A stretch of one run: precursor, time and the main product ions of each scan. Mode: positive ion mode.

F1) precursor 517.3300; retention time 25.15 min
strong (>30%): 460.3153 461.2761
medium (5-30%): 404.2314 459.3747
weak (<5%): 405.2418

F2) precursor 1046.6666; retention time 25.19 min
strong (>30%): 1028.8032 1029.6272
medium (5-30%): 300.3198 302.2860 332.0787 339.3776 396.1988 585.5083 761.6900 762.5755 815.6429 900.6996 910.5425 926.6028 949.6724 965.8199 973.5069 975.6746 987.7125 1002.6008 1010.2775 1012.2028

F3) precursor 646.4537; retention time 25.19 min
strong (>30%): 132.0399 590.3775 628.5427 629.4505
medium (5-30%): 184.0400 288.3065 305.2454 405.2521 420.4156 424.1624 437.4273 483.4169 503.3864 505.4515 515.3881 586.3934 591.3970 610.6382 611.5765 627.6818 637.3706 638.1667

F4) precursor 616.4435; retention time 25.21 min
strong (>30%): 327.3447 328.2614 329.2991 581.5347 598.2698 599.3940 607.5858
medium (5-30%): 270.2683 271.2125 298.3157 330.2703 341.3568 342.2768 459.3655 482.2830 515.4098 542.5376 559.6003 560.4255 573.5103 580.5190 608.5029

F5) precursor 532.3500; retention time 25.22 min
strong (>30%): 475.2832 476.3170
medium (5-30%): 420.2741 473.3732 474.2970 477.3831 486.5117 497.4073 513.4318 514.3905 515.3613
weak (<5%): 291.1803 391.4598 418.3366 419.2608

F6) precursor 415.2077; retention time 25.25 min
strong (>30%): 119.0334
medium (5-30%): 126.9803 277.0702 295.0873 397.3156
weak (<5%): 132.9847 279.1068

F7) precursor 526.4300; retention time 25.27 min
strong (>30%): 271.2804 507.4174 526.4328
medium (5-30%): 122.0827 155.1577 182.8636 270.2762 349.1421 354.0018 379.0096 407.7450 512.7347

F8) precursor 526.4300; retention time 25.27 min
strong (>30%): 507.4782
medium (5-30%): 270.2747 271.2784 508.4568

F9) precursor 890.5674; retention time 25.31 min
strong (>30%): 872.6379
medium (5-30%): 283.1010 286.9565 505.3086 506.2791 548.5498 566.5577 609.5578 613.6257 630.6453 631.5767 705.3909 749.5505 817.5051 834.5871 854.7133 855.5709 861.6591 873.6072
weak (<5%): 611.3555 649.5710 830.7023

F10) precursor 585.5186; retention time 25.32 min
strong (>30%): 269.2071 298.2219 299.2620
medium (5-30%): 131.0090 157.0636 171.0786 185.0942 187.1075 199.1003 201.1137 203.1583 213.0995 225.1984 241.1671 271.2162 281.2338 287.2153 297.1396 343.2620 353.2968 529.3430 567.4193

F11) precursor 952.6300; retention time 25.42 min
strong (>30%): 767.4457 822.5656 823.5197
medium (5-30%): 710.3675 711.3574 749.4427 765.5396 766.4749 804.5228 805.4920 861.5878 879.5632 917.6364
weak (<5%): 748.4976 821.6789 935.7458

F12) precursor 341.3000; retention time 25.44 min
strong (>30%): 267.2462 285.2340
medium (5-30%): 81.0861 85.1162 95.1003 97.1014 109.0844 111.0938 123.0794 137.0799 151.1090 248.2232 249.2173 266.2281 284.1540 323.2663
weak (<5%): 125.0740 165.1249 179.1344 265.2180

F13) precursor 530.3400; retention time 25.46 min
strong (>30%): 473.2841 474.2942 513.3397
medium (5-30%): 389.2973 409.3044 475.2818 511.4653 512.4066
weak (<5%): 270.2609 271.2224 408.3519 417.2412 418.2091 456.2912

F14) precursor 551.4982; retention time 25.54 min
strong (>30%): 239.1734 533.4340
medium (5-30%): 123.0480 137.0549 151.0629 221.1507 417.3519 495.2823
weak (<5%): 125.0293 165.1173 534.2075

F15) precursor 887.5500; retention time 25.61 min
strong (>30%): 184.0716
medium (5-30%): 115.0740 297.2543 313.2721 315.2656 371.2907 627.5295
weak (<5%): 91.0282 185.0741 185.9709 268.8712 315.8014 478.1801 513.9385 593.5334 631.4016 634.6111 649.9762 657.3013

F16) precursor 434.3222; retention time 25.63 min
strong (>30%): 195.0851 378.1895
medium (5-30%): 288.2576 377.1601 416.3419 417.2962
weak (<5%): 149.0447 322.9286 398.2577

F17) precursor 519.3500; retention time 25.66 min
strong (>30%): 462.2953 463.2589
medium (5-30%): 444.2704 445.2671 461.3348 500.3461
weak (<5%): 406.2060 501.3434

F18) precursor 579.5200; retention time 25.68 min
strong (>30%): 239.1797 240.1747 265.2073 266.2034 267.2021 322.2489
medium (5-30%): 123.0479 135.0514 137.0797 149.0823 151.0706 165.1412 241.1821 247.1992 248.2163 249.2873 321.2778 323.2491 504.5185 505.4937 523.3536 561.4434

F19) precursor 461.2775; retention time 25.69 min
strong (>30%): 405.2122
medium (5-30%): 387.2339 443.3029
weak (<5%): 331.1411 405.8430

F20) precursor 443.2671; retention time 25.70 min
strong (>30%): 387.2148
weak (<5%): 388.2754 425.3433

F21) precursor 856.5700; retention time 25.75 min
strong (>30%): 838.6196
medium (5-30%): 183.9911 259.1399 496.4146 545.3666 577.5903 578.6380 599.6115 671.6238 715.6500 800.4257 820.6461 821.6810 839.6349
weak (<5%): 283.0208 482.1898 657.6279 765.5406 796.6059 802.5757 812.5009 837.7317

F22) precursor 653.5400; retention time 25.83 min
strong (>30%): 341.2806 342.2795
medium (5-30%): 145.0311 157.0375 159.0747 169.0486 171.0480 173.0674 183.0774 185.0564 197.0586 199.0892 201.0912 211.0743 213.1195 265.1904 267.1942 268.2016 343.2849 367.2351 368.2440 371.2754

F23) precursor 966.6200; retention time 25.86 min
strong (>30%): 725.3314 781.4155 819.4935 837.4785
medium (5-30%): 707.3713 763.4038 875.6118 893.5443 948.6475 949.7114
weak (<5%): 599.3898 931.7756

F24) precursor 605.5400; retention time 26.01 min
strong (>30%): 265.2084 266.1938 267.1786
medium (5-30%): 135.0941 149.0419 151.0502 247.2007 248.1782 249.2405 321.2370 322.2459 323.2351 348.3417 530.5114 531.5153 548.5494 549.4011 573.3370 587.3802 588.3706
weak (<5%): 165.0791 349.2966

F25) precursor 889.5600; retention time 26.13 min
strong (>30%): 628.5918 629.5623
medium (5-30%): 627.5666 630.2623 871.7278
weak (<5%): 341.2621 342.2943

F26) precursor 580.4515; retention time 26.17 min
strong (>30%): 270.2331 271.2206 563.4585 580.4562
medium (5-30%): 337.1301 371.0027 525.2881 562.4678
weak (<5%): 338.1490

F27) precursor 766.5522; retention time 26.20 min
strong (>30%): 184.0287 706.5302 748.5211 749.5231
medium (5-30%): 185.0549 495.4611 496.3715 521.4911 549.5423 579.6144 581.6677 625.4846 626.5920 705.4779 730.5898 731.6275 732.5911
weak (<5%): 482.4313 523.5319 580.5905 668.5654 736.5910

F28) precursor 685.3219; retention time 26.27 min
strong (>30%): 668.4391
medium (5-30%): 550.5111 551.4395 622.3073 629.4067 667.6404
weak (<5%): 650.4877 655.5317

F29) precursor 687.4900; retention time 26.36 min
strong (>30%): 228.1614 229.1481 670.4938
medium (5-30%): 175.1030 193.1147 403.2131 404.2439 459.3056 460.3109 614.4446
weak (<5%): 176.0842 194.1331 211.1391 347.1772 348.1607 631.4487 669.5820

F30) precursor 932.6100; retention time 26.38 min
strong (>30%): 287.0447 914.6363
medium (5-30%): 287.9586 550.5848 627.5600 658.5260 668.5643 672.6055 674.5845 691.3997 729.2352 747.5899 765.9181 800.5847 847.8834 860.7294 872.4858 876.6162 878.5455 896.7299 903.6040 915.6787

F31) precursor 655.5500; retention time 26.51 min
strong (>30%): 145.0183 159.0453 171.0412 185.0536 199.0805 201.0869 213.0900 267.1939 341.2607 342.2705 369.2534 370.2607 599.3789
medium (5-30%): 143.0060 157.0227 173.0690 214.0918 268.1887 313.1913 314.1904 521.3705 637.4746

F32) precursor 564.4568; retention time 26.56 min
strong (>30%): 270.2645 546.4914
medium (5-30%): 321.1932

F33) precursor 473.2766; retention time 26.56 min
strong (>30%): 361.1534 417.2151
medium (5-30%): 305.0912 427.3143 473.2810
weak (<5%): 211.0498 373.2678 435.2784

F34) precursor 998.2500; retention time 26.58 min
strong (>30%): 622.2429 624.2560
medium (5-30%): 339.9914 623.2462 640.2087 642.2452 980.7738 981.3752
weak (<5%): 341.9900 641.2914

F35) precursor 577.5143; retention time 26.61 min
strong (>30%): 265.2190 577.5093
medium (5-30%): 239.1660 247.1982 321.2601 503.4815
weak (<5%): 121.0357 123.0652 135.0363 137.0346 149.0748 151.0798 163.0946 165.1144 221.1515 237.1824 267.2035 303.2027 313.2497 341.2875 521.4488 559.4769

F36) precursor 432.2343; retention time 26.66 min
strong (>30%): 298.3079 299.3114 375.2411 376.2448
medium (5-30%): 98.9834 159.1002 160.1041 174.1463 210.9480 225.0643 250.1763 288.2875 289.2915 300.3151 311.2895 312.2958 317.3209
weak (<5%): 163.1103 233.1480 320.1811 405.3183 413.3749

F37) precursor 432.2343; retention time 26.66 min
strong (>30%): 299.2612 375.2140 376.2268 415.2084
medium (5-30%): 288.2575 289.2579 298.2581 300.2770 317.2869 320.9096 322.8630 396.2733 397.3286 413.3586 414.2947
weak (<5%): 268.1371 311.2433 312.2544 326.1953 343.9912 386.3350

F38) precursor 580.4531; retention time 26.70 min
strong (>30%): 270.2477 562.4615
medium (5-30%): 337.1739 547.4700
weak (<5%): 265.1264 524.3650

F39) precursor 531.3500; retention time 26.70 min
strong (>30%): 345.1583 401.2202 457.2829
medium (5-30%): 119.0846 213.0291 269.0915 325.1538 361.1532 362.1561 363.1625 417.2151 418.2187 419.1893 419.2295 475.2517
weak (<5%): 513.3463

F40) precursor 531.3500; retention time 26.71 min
strong (>30%): 513.3584
medium (5-30%): 457.3468 474.3355 475.2904
weak (<5%): 514.0707

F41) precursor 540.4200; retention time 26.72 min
strong (>30%): 270.2481 484.3674 521.4784 522.4196
medium (5-30%): 271.2312 281.1287 288.2463 289.2472 344.2561 358.2035 466.3476 523.3986
weak (<5%): 272.2498 295.1489 296.1501 298.2105 316.2861 345.2407 496.4569

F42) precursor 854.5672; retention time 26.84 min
strong (>30%): 544.3406 836.5793
medium (5-30%): 183.9953 259.0955 526.3829 655.5566 669.5045 794.5411 818.6948 819.5792 835.5738 837.5654 854.5563
weak (<5%): 545.3411 628.5898 654.7048 756.6760 796.6507 799.4885

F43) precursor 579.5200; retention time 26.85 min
strong (>30%): 270.2313 562.4506
medium (5-30%): 266.2021 337.1580 487.2899
weak (<5%): 265.2010 523.3193 561.4208

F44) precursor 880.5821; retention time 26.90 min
strong (>30%): 570.3628 793.6082 862.6039
medium (5-30%): 184.0848 283.0617 284.3503 287.0552 542.4014 544.4352 621.5706 625.5776 628.5316 695.4771 782.6575 794.6963 824.4418 844.7741 845.6922 863.6271 880.5817
weak (<5%): 552.4641 651.8229

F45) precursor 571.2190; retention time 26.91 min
strong (>30%): 554.1281
medium (5-30%): 197.1333 339.9982 515.3241
weak (<5%): 552.5756

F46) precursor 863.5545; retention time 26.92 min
strong (>30%): 511.4105 652.5838 678.5828 845.6470
medium (5-30%): 183.9649 510.4072 539.2817 603.5576 611.3987 649.5654 651.6428 677.8400 827.6872 834.5710 846.6335
weak (<5%): 653.6652 776.6849 803.5464 807.5547 817.6815 819.6545 828.4521

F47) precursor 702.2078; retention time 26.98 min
strong (>30%): 184.0183 371.1734 429.0986 445.0853 667.1142 683.6939 684.5828 685.5057
medium (5-30%): 223.0757 281.0490 286.2898 297.1348 355.0681 364.3251 522.4890 530.4586 561.6026 604.5253 646.4805 651.2079 656.6199 693.4471

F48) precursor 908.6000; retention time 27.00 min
strong (>30%): 648.6130 650.5945 879.6189 890.6522
medium (5-30%): 281.0196 283.0367 287.0788 626.5627 628.5688 647.7310 649.5643 683.5585 712.6608 761.5302 774.5021 817.5406 834.9857 872.7619 873.6358 878.6508 881.0576 891.5685

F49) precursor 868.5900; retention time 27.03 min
strong (>30%): 850.6164
medium (5-30%): 183.9959 544.3932 564.3517 627.5411 628.5640 683.5989 809.6313 832.5768 851.5087
weak (<5%): 454.4161 584.2474 655.6005 725.4727 770.5702 781.5941 808.5087

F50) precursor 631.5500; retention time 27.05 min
strong (>30%): 345.2723 346.2732
medium (5-30%): 145.0553 163.0993 164.0889 175.1163 189.1108 201.1270 267.2289 268.2434 271.2093 272.2155 289.2190 290.2296 327.2692 328.2343 341.2876 342.2992 347.2598 556.5509 557.5900 574.5773

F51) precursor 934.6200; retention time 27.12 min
strong (>30%): 286.9737 674.5631 916.6246
medium (5-30%): 283.0273 629.7530 650.4709 673.6893 676.6216 692.5728 878.7040 898.8672 899.6512 905.8346 917.6945
weak (<5%): 652.6456 657.4893 725.6352 749.8026 759.5020 842.5702 861.5535 888.6072

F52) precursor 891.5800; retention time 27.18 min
strong (>30%): 631.5621 873.6378
medium (5-30%): 629.6504 630.5801 706.5759 831.6296 856.5885 862.5861 874.6062
weak (<5%): 346.3658 424.3588 505.2190 539.2919 567.3529 606.4330 607.3721 819.6882 855.6329 872.8880

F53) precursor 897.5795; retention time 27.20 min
strong (>30%): 259.1132
medium (5-30%): 203.0446 637.5522 639.4537
weak (<5%): 188.0442 260.1607 679.4423 879.5276

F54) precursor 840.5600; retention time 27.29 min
strong (>30%): 655.5857
medium (5-30%): 653.6024 654.6104 822.6190
weak (<5%): 259.1145 656.2228

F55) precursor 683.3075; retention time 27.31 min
strong (>30%): 666.3290
medium (5-30%): 653.4659 665.6473

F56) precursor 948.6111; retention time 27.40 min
strong (>30%): 629.6472 819.5163 913.6813 930.6794 931.7136
medium (5-30%): 527.4232 545.3790 597.3146 639.6167 651.3903 653.7308 763.3898 801.5580 807.5375 818.8378 857.5501 875.6465 888.4064 892.6995 907.8394 912.6963 919.4736

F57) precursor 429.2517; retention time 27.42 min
strong (>30%): 373.1812
medium (5-30%): 340.9942 411.2905
weak (<5%): 317.1184

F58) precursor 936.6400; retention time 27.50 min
strong (>30%): 750.4949 751.4388
medium (5-30%): 676.5632 694.4123 695.3866 732.4725 733.4824 749.5695 789.5482 806.6601 807.5079 845.6007 863.5864 901.6609
weak (<5%): 282.9913 528.3090 529.3774 639.4502 675.6673 677.5031 693.3890 788.5225

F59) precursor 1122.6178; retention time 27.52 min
strong (>30%): 857.4640
medium (5-30%): 289.1238 573.3202 741.4093 759.4122 909.5700 989.5939 1007.5706 1105.6055
weak (<5%): 493.2833 873.5603 891.4962

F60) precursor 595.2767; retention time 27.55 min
strong (>30%): 239.1558 578.1557
medium (5-30%): 321.9546

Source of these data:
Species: Homo sapiens
Instrument: LTQ Orbitrap Velos
Preparation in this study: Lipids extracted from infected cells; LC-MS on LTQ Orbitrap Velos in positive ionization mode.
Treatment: mock infection
Strain: 2B4
Time: 24 h post-infection
Method: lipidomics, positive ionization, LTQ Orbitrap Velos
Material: cells
Dose: MOI 5
Dataset: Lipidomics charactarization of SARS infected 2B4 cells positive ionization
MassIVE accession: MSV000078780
